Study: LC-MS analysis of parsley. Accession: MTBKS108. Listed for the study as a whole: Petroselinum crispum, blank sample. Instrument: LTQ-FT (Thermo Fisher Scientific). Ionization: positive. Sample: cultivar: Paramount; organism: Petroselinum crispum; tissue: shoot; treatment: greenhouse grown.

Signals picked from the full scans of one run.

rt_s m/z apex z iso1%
2738 629.3572 5.6e4 - -
2738 1189.3484 3.8e4 1 38
2738 817.2667 3.3e4 - -
2738 341.1385 3.2e4 - -
2738 1295.3544 3.0e4 1 62
2738 493.1320 2.9e4 - -
2738 409.2605 2.9e4 - -
2738 1137.2960 2.7e4 1 55
2738 1004.5136 2.6e4 - -
2740 665.2829 1.0e5 1 37
2740 488.1666 7.8e4 1 24
2740 581.5466 7.7e4 - -
2740 526.1620 7.4e4 - -
2740 649.9610 6.4e4 - -
2740 562.3805 5.5e4 1 32
2740 613.8533 5.0e4 - -
2740 480.4097 4.8e4 - -
2740 595.1876 4.8e4 - -
2740 361.0951 4.3e4 - -
2740 690.5801 4.1e4 - -
2740 504.2914 4.0e4 - -
2740 441.9793 3.7e4 - -
2740 577.1769 3.6e4 - -
2740 451.0638 3.1e4 - -
2740 861.2512 2.9e4 1 55
2740 290.0873 2.7e4 - -
2742 617.3206 1.0e5 1 21
2742 509.1061 8.6e4 1 19
2742 581.5783 7.2e4 - -
2742 433.1131 5.9e4 - -
2742 736.6563 4.9e4 - -
2742 617.2194 4.8e4 - -
2742 703.3346 2.9e4 - -
2744 696.4392 7.7e4 1 25
2744 516.2084 7.4e4 1 27
2744 526.1904 7.2e4 - -
2744 650.0035 6.4e4 - -
2744 673.2875 5.6e4 - -
2744 480.4403 5.2e4 - -
2744 552.5058 3.7e4 - -
2744 789.2744 2.8e4 - -
2744 532.3336 2.7e4 - -
2744 553.2864 2.7e4 - -
2746 589.1927 1.0e5 1 35
2746 581.5593 8.6e4 - -
2746 649.9734 7.6e4 - -
2746 613.8650 6.4e4 - -
2746 690.5945 4.8e4 - -
2746 736.6334 4.7e4 - -
2746 552.4808 4.5e4 - -
2746 441.9868 3.7e4 - -
2746 381.0230 3.1e4 - -
2746 409.2464 2.9e4 - -
2746 680.3894 2.8e4 - -
2746 361.0956 2.7e4 - -
2746 502.2580 2.6e4 - -
2746 356.4430 2.6e4 - -
2750 522.2922 3.6e4 - -
2752 569.1884 3.4e4 - -
2753 1129.1897 4.6e4 - -
2753 113.0333 4.2e4 - -
2753 526.1663 3.6e4 - -
2755 566.1732 6.9e4 1 20
2755 581.5930 6.0e4 - -
2755 526.2039 5.8e4 - -
2755 650.0145 5.2e4 - -
2755 613.9020 4.1e4 - -
2755 480.4476 4.1e4 - -
2755 565.1132 2.8e4 - -
2755 442.0115 2.6e4 - -
2757 415.1604 6.2e4 1 19
2757 561.1767 3.3e4 - -
2757 271.0603 3.2e4 - -
2757 557.2652 2.6e4 - -
2757 442.0032 2.6e4 - -
2757 557.2427 2.6e4 - -
2759 450.1977 1.1e5 1 18
2759 671.2560 5.4e4 1 33
2759 613.8666 3.8e4 - -
2760 241.2024 7.0e4 - -
2760 736.6450 3.7e4 - -
2760 690.6065 3.7e4 - -
2760 451.2005 2.7e4 - -
2762 526.1819 5.9e4 - -
2762 581.5675 5.8e4 - -
2762 649.9847 5.6e4 - -
2762 481.4009 2.9e4 - -
2762 1130.1967 2.7e4 1 34
2764 480.4301 4.1e4 - -
2766 482.2602 3.8e4 1 29
2766 681.1673 3.4e4 - -
2766 849.9730 2.6e4 - -
2768 484.2393 5.6e4 1 21
2768 650.0013 4.4e4 - -
2768 613.8896 3.5e4 - -
2768 475.2178 3.2e4 1 30
2770 371.2068 6.7e4 1 24
2770 183.0863 3.5e4 - -
2770 484.2758 2.9e4 - -
2773 725.1573 5.7e4 1 41
2773 360.1655 3.9e4 1 28
2773 609.2186 3.3e4 - -
2773 628.2611 2.6e4 - -
2775 474.2914 6.5e4 1 20
2775 783.1998 6.2e4 1 42
2775 873.2109 4.5e4 1 44
2777 611.2343 6.7e4 1 33
2777 717.3139 6.0e4 1 24
2777 467.2849 4.2e4 1 33
2777 736.6384 3.9e4 - -
2777 506.2236 3.4e4 - -
2777 475.2180 3.0e4 - -
2778 661.3473 4.5e4 1 41
2778 803.2412 4.4e4 1 46
2778 183.0862 3.4e4 - -
2778 843.2204 3.3e4 1 31
2778 503.1918 2.9e4 1 34
2780 480.4202 3.9e4 - -
2780 857.2728 2.8e4 1 30
2780 467.0956 2.6e4 - -
2781 411.1289 5.5e4 1 23
2781 462.2337 4.9e4 1 22
2781 874.2998 4.8e4 1 40
2781 498.2208 3.4e4 - -
2783 467.2857 6.1e4 1 23
2783 606.4068 4.0e4 1 33
2783 436.2182 4.0e4 1 38
2785 526.1911 4.7e4 - -
2785 613.8935 4.0e4 - -
2785 480.4360 3.3e4 - -
2785 578.3447 2.9e4 1 29
2786 504.3206 1.0e5 1 22
2786 459.2624 9.9e4 1 14
2786 1023.3011 7.6e4 1 56
2786 650.0020 5.2e4 - -
2786 581.5785 5.2e4 - -
2788 531.3018 6.3e4 1 21
2788 695.2940 6.0e4 1 32
2788 581.5885 5.7e4 - -
2788 463.1241 5.6e4 1 30
2788 476.2988 5.3e4 1 13
2788 526.1999 5.2e4 - -
2788 481.2445 4.0e4 1 21
2788 552.5096 3.5e4 - -
2788 480.4446 3.5e4 - -
2788 736.6731 3.4e4 - -
2788 690.6325 3.2e4 - -
2788 476.2658 3.1e4 1 48
2790 650.0109 3.9e4 - -
2790 635.2721 3.3e4 - -
2790 613.9003 2.7e4 - -
2792 596.1536 6.9e4 - -
2792 649.9942 4.7e4 - -
2792 690.6184 3.3e4 - -
2792 552.4985 3.1e4 - -
2792 596.1372 2.7e4 - -
2792 1043.2682 2.5e4 - -
2794 581.5714 5.9e4 - -
2794 526.1848 5.5e4 - -
2794 595.1290 3.7e4 - -
2794 183.0863 2.9e4 - -
2796 562.2138 7.7e4 1 26
2796 545.1873 3.2e4 - -
2798 612.2506 6.5e4 1 26
2798 1065.3108 5.2e4 1 59
2798 183.0860 3.7e4 - -
2798 425.0928 3.6e4 - -
2802 307.1025 9.7e4 1 13
2802 770.4576 7.3e4 1 31
2802 589.1923 4.4e4 1 33
2802 903.2214 3.2e4 1 38
2805 813.2097 9.4e4 1 29
2805 862.4658 3.7e4 1 31
2807 1261.3121 8.0e4 1 71
2807 398.2176 4.5e4 1 24
2807 845.4401 3.9e4 1 47
2808 581.5904 3.9e4 - -
2808 526.2034 3.7e4 - -
2808 1291.3245 3.2e4 1 82
2808 467.2853 2.8e4 - -
2810 508.2395 5.9e4 - -
2810 183.0863 3.8e4 - -
2815 1486.9121 3.2e4 - -
2816 596.1854 2.9e4 - -
2818 183.0862 4.0e4 - -
2818 613.8880 3.3e4 - -
2818 480.4353 3.2e4 - -
2820 521.3179 9.2e4 - -
2820 518.3178 3.0e4 - -
2822 480.4225 3.2e4 - -
2824 643.3314 7.4e4 1 31
2824 613.8747 3.8e4 - -
2824 650.4334 2.8e4 - -
2826 596.1374 2.8e4 - -
2826 552.4868 2.7e4 - -
2827 518.3179 4.1e4 1 22
2827 526.1978 2.8e4 - -
2827 581.5858 2.6e4 - -
2829 498.2552 7.0e4 1 21
2829 526.1819 4.9e4 - -
2829 581.5680 4.7e4 - -
2829 649.9849 4.7e4 - -
2829 503.2889 3.3e4 - -
2829 736.6441 3.2e4 - -
2829 1381.1631 3.2e4 - -
2829 690.6065 3.1e4 - -
2829 1104.9451 2.7e4 - -
2830 520.3272 5.5e4 - -
2830 339.0925 4.7e4 - -
2830 632.2561 3.0e4 1 25
2830 669.1675 2.7e4 1 34
2832 548.3470 8.6e4 1 28
2832 526.1898 4.3e4 - -
2832 649.9959 4.0e4 - -
2832 575.3285 2.7e4 1 23
2834 510.2552 1.0e5 1 24
2834 613.8859 3.1e4 - -
2834 525.2710 3.1e4 1 37
2834 690.6192 2.9e4 - -
2834 1381.1927 2.7e4 - -
2836 535.1090 1.2e5 1 24
2836 635.2725 3.5e4 1 44
2837 492.2446 4.0e4 1 32
2837 415.1714 2.7e4 - -
2839 1245.3173 8.3e4 1 63
2839 1051.2597 3.2e4 1 55
2841 784.4373 1.3e5 1 37
2841 650.0173 3.4e4 - -
2841 526.2073 3.3e4 - -
2841 477.1396 3.2e4 1 24
2841 736.6796 2.7e4 - -
2843 183.0864 3.8e4 - -
2843 581.5821 3.5e4 - -
2843 651.1138 3.5e4 1 55
2843 526.1946 3.4e4 - -
2846 1215.3067 4.6e4 1 59
2846 476.2494 4.6e4 1 25
2846 663.2672 3.9e4 1 39
2846 566.3179 2.7e4 1 24
2850 436.2181 5.4e4 1 21
2850 845.4393 2.9e4 - -
2852 581.5612 3.6e4 - -
2853 479.1189 8.4e4 1 25
2853 593.2812 4.9e4 1 34
2853 460.2181 2.9e4 1 27
2853 592.2242 2.8e4 1 22
2855 525.3637 4.9e4 1 30
2857 451.0873 6.2e4 1 25
2857 468.1139 2.9e4 - -
2859 823.2660 4.6e4 1 38
2859 997.3196 4.3e4 1 40
2859 459.1500 2.9e4 1 28
2860 649.4012 4.9e4 1 35
2860 342.2305 4.6e4 2 41
2860 476.2888 4.4e4 1 18
2860 375.1552 3.3e4 1 21
2862 649.9795 3.0e4 - -
2862 523.3482 3.0e4 - -
2862 687.3568 3.0e4 1 38
2863 526.1768 3.2e4 - -
2865 1084.2673 3.0e4 - -
2867 865.2201 1.1e5 1 48
2867 399.1652 5.2e4 1 19
2867 183.0861 3.7e4 - -
2867 997.2632 2.6e4 1 63
2869 737.2302 8.0e4 1 40
2869 592.3549 3.0e4 1 38
2871 636.3812 9.9e4 1 28
2871 677.2828 4.1e4 1 31
2871 828.4638 3.1e4 1 45
2873 592.3732 7.6e4 1 22
2873 1083.2640 5.2e4 - -
2873 542.2241 4.4e4 1 29
2873 569.2972 3.6e4 1 19
2873 564.3078 3.5e4 1 47
2873 567.3422 3.1e4 1 19
2873 529.2927 2.9e4 - -
2873 526.2152 2.9e4 - -
2874 464.2496 6.6e4 1 23
2874 581.5824 6.6e4 - -
2874 650.0032 4.6e4 - -
2874 339.0921 3.3e4 - -
2874 432.1868 3.0e4 1 17
2876 486.2551 1.0e5 1 23
2876 507.1865 4.7e4 1 25
2878 436.2183 5.0e4 - -
2878 581.5951 4.9e4 - -
2878 526.2062 4.5e4 - -
2878 723.1415 4.3e4 1 35
2878 670.1995 3.4e4 - -
2878 1067.3263 2.8e4 1 35
2880 654.1752 1.1e5 - -
2880 521.1299 7.2e4 1 31
2880 1123.3169 3.0e4 - -
2882 581.5679 4.6e4 - -
2882 526.1808 4.2e4 - -
2882 183.0865 4.0e4 - -
2882 613.8746 3.4e4 - -
2882 690.6080 3.0e4 - -
2886 581.5555 5.6e4 - -
2886 649.9722 5.0e4 - -
2886 613.8630 4.5e4 - -
2887 526.1945 5.3e4 - -
2887 690.6240 3.7e4 - -
2887 552.5014 3.4e4 - -
2887 480.4280 3.1e4 - -
2890 646.2197 7.2e4 - -
2890 649.9982 5.9e4 1 44
2890 480.4396 4.9e4 - -
2890 651.2290 4.3e4 - -
2890 519.1142 4.1e4 - -
2890 651.2391 4.0e4 - -
2890 646.2394 3.8e4 - -
2890 651.2494 3.4e4 1 33
2890 442.0051 3.2e4 - -
2890 409.2644 2.9e4 - -
2890 651.2852 2.6e4 - -
2890 356.4575 2.6e4 - -
2892 581.5979 9.2e4 - -
2892 526.2095 8.1e4 - -
2892 651.1032 7.4e4 1 29
2892 552.5209 5.9e4 - -
2892 651.2187 5.3e4 1 28
2892 651.0822 4.9e4 1 24
2892 652.1875 4.2e4 - -
2892 656.1431 4.0e4 - -
2892 442.0153 4.0e4 - -
2892 409.2769 3.4e4 - -
2892 651.2597 3.3e4 1 34
2892 646.2056 3.1e4 1 63
2892 641.3381 3.1e4 - -
2892 650.9610 2.8e4 - -
2892 356.4655 2.6e4 - -
2892 502.2903 2.5e4 - -
2894 581.6033 1.1e5 - -
2894 526.2142 1.0e5 - -
2894 650.0242 1.0e5 1 20
2894 655.1683 8.6e4 1 38
2894 736.6909 7.8e4 - -
2894 690.6480 7.4e4 - -
2894 480.4569 7.3e4 - -
2894 1105.0229 5.5e4 - -
2894 480.4525 5.2e4 - -
2894 650.0382 5.1e4 1 54
2894 850.0246 4.7e4 - -
2894 789.3088 4.5e4 - -
2894 1004.5669 4.1e4 - -
2894 381.0492 3.1e4 - -
2894 334.8640 2.8e4 - -
2894 652.1978 2.7e4 1 45
2896 613.9104 8.3e4 - -
2896 654.3123 5.2e4 - -
2896 652.1934 3.7e4 - -
2896 381.0535 3.7e4 - -
2896 652.2022 3.5e4 1 34
2896 502.2956 3.4e4 - -
2896 1112.5097 2.7e4 - -
2896 315.7297 2.7e4 - -
2896 650.1533 2.6e4 - -
2898 650.0111 1.0e5 1 24
2898 130.2341 9.9e4 - -
2898 736.6762 7.4e4 - -
2898 1381.2253 7.2e4 - -
2898 651.2136 5.4e4 1 35
2898 656.1677 5.3e4 - -
2898 648.0261 4.9e4 - -
2898 651.0942 4.9e4 1 26
2898 651.0774 4.8e4 1 25
2898 850.0061 4.7e4 - -
2898 651.2238 4.7e4 1 32
2898 502.2812 3.8e4 - -
2898 1227.7634 3.6e4 - -
2898 920.8375 3.5e4 - -
2898 651.2749 3.1e4 1 34
2898 655.1058 2.8e4 - -
2898 651.2904 2.6e4 - -
2899 581.5892 1.1e5 - -
2899 526.1989 1.1e5 - -
2899 613.8998 8.1e4 - -
2899 480.4447 8.0e4 - -
2899 690.6344 6.9e4 - -
2899 552.5110 6.7e4 - -
2899 1104.9929 5.8e4 - -
2899 409.2694 4.7e4 - -
2899 442.0100 4.6e4 - -
2899 381.0446 4.2e4 - -
2899 334.8576 4.0e4 - -
2899 789.2945 3.8e4 - -
2899 1004.5442 3.7e4 - -
2899 356.4619 3.3e4 - -
2899 872.4920 3.1e4 - -
2899 315.7253 3.0e4 - -
2899 666.4292 2.8e4 - -
2899 425.0110 2.7e4 - -
2901 646.2270 1.0e5 - -
2901 656.1598 9.6e4 - -
2901 613.8897 5.5e4 - -
2901 661.2478 4.8e4 - -
2901 526.1864 4.6e4 - -
2901 325.8331 2.8e4 - -
